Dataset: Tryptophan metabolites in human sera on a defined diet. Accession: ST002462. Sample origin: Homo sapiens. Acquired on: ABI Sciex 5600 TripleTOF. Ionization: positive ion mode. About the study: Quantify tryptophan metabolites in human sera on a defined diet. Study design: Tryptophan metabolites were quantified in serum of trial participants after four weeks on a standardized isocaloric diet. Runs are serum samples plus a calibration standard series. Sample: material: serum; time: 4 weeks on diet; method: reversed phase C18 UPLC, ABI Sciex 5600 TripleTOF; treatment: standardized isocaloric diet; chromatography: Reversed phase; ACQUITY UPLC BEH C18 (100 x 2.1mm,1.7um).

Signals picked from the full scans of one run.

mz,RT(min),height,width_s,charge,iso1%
79.060,6.17,1.0e2,14,-,-
172.011,6.17,1.0e2,18,-,-
139.053,6.17,5.4e1,16,-,-
218.953,6.21,9.2e1,23,-,-
218.890,6.21,8.4e1,55,-,-
160.979,6.21,5.9e1,16,-,-
125.107,6.25,3.7e2,9,-,-
139.088,6.25,2.2e2,11,-,-
239.155,6.25,1.7e2,23,-,-
107.094,6.25,1.3e2,14,-,-
155.099,6.25,9.4e1,30,-,-
188.033,6.25,8.4e1,18,-,-
201.029,6.25,6.0e1,12,-,-
352.355,6.29,1.0e3,18,-,-
377.261,6.29,7.7e2,16,-,-
113.973,6.29,7.3e2,14,-,-
218.048,6.29,7.1e2,11,-,-
279.127,6.29,6.6e2,11,-,-
391.335,6.29,5.3e2,9,-,-
122.107,6.29,5.3e2,16,-,-
190.954,6.29,4.9e2,9,-,-
149.038,6.29,4.8e2,16,-,-
215.150,6.29,4.4e2,23,-,-
413.318,6.29,4.0e2,14,-,-
97.964,6.29,3.8e2,14,-,-
120.091,6.29,3.6e2,9,-,-
436.212,6.29,3.6e2,18,-,-
128.982,6.29,3.4e2,16,-,-
262.888,6.29,2.9e2,12,-,-
243.912,6.29,2.9e2,14,-,-
110.971,6.29,2.7e2,12,-,-
101.973,6.29,2.6e2,16,-,-
358.246,6.29,2.4e2,18,-,-
108.091,6.29,2.4e2,11,-,-
99.957,6.29,2.1e2,12,-,-
355.154,6.29,2.0e2,21,-,-
169.103,6.29,1.9e2,9,-,-
199.122,6.29,1.8e2,25,-,-
102.063,6.29,1.7e2,16,-,-
128.082,6.29,1.6e2,21,-,-
110.017,6.29,1.6e2,28,-,-
126.068,6.29,1.3e2,67,-,-
116.081,6.29,1.3e2,30,-,-
170.135,6.29,1.3e2,53,-,-
100.941,6.29,1.3e2,39,-,-
158.019,6.29,1.2e2,25,-,-
177.109,6.29,1.1e2,18,-,-
96.052,6.29,1.1e2,21,-,-
141.081,6.29,8.9e1,30,-,-
281.082,6.29,7.1e1,39,-,-
146.074,6.33,1.7e2,11,-,-
235.124,6.33,1.2e2,21,-,-
413.315,6.33,9.5e1,16,-,-
138.068,6.40,7.6e2,9,-,-
153.039,6.40,6.2e2,9,-,-
310.213,6.40,4.9e2,12,-,-
175.136,6.40,3.0e2,14,-,-
187.080,6.40,1.6e2,48,-,-
270.312,6.40,1.2e2,9,-,-
158.097,6.40,7.9e1,30,-,-
165.080,6.40,7.5e1,74,-,-
239.116,6.44,5.0e2,21,1,16
151.127,6.44,4.1e2,9,-,-
179.126,6.44,3.5e2,7,-,-
205.107,6.44,3.2e2,37,-,-
327.117,6.44,2.8e2,25,-,-
207.122,6.44,2.5e2,21,-,-
187.978,6.44,1.8e2,18,-,-
161.111,6.44,1.8e2,9,-,-
302.178,6.44,1.5e2,16,-,-
163.091,6.44,1.2e2,21,-,-
176.089,6.44,1.1e2,11,-,-
209.139,6.44,1.0e2,18,-,-
169.140,6.44,9.1e1,25,-,-
217.130,6.48,4.5e2,57,-,-
221.143,6.48,1.6e2,16,-,-
98.069,6.48,6.3e1,51,-,-
208.967,6.52,6.8e2,9,-,-
97.973,6.52,5.7e2,9,-,-
171.118,6.52,5.1e2,9,-,-
227.154,6.52,4.3e2,16,-,-
145.968,6.52,4.2e2,9,-,-
171.014,6.52,3.8e2,7,-,-
261.159,6.52,3.6e2,14,-,-
140.082,6.52,3.5e2,9,-,-
128.982,6.52,3.1e2,9,-,-
193.143,6.52,2.9e2,16,-,-
203.075,6.52,2.9e2,14,-,-
153.107,6.52,2.9e2,16,-,-
220.205,6.52,2.8e2,16,-,-
258.917,6.52,2.8e2,25,-,-
94.973,6.52,2.8e2,11,-,-
172.011,6.52,2.7e2,9,-,-
166.104,6.52,2.7e2,11,-,-
114.102,6.52,2.6e2,11,-,-
118.133,6.52,2.4e2,9,-,-
237.197,6.52,2.3e2,9,-,-
111.091,6.52,2.3e2,21,-,-
393.345,6.52,2.2e2,16,-,-
115.950,6.52,2.0e2,23,-,-
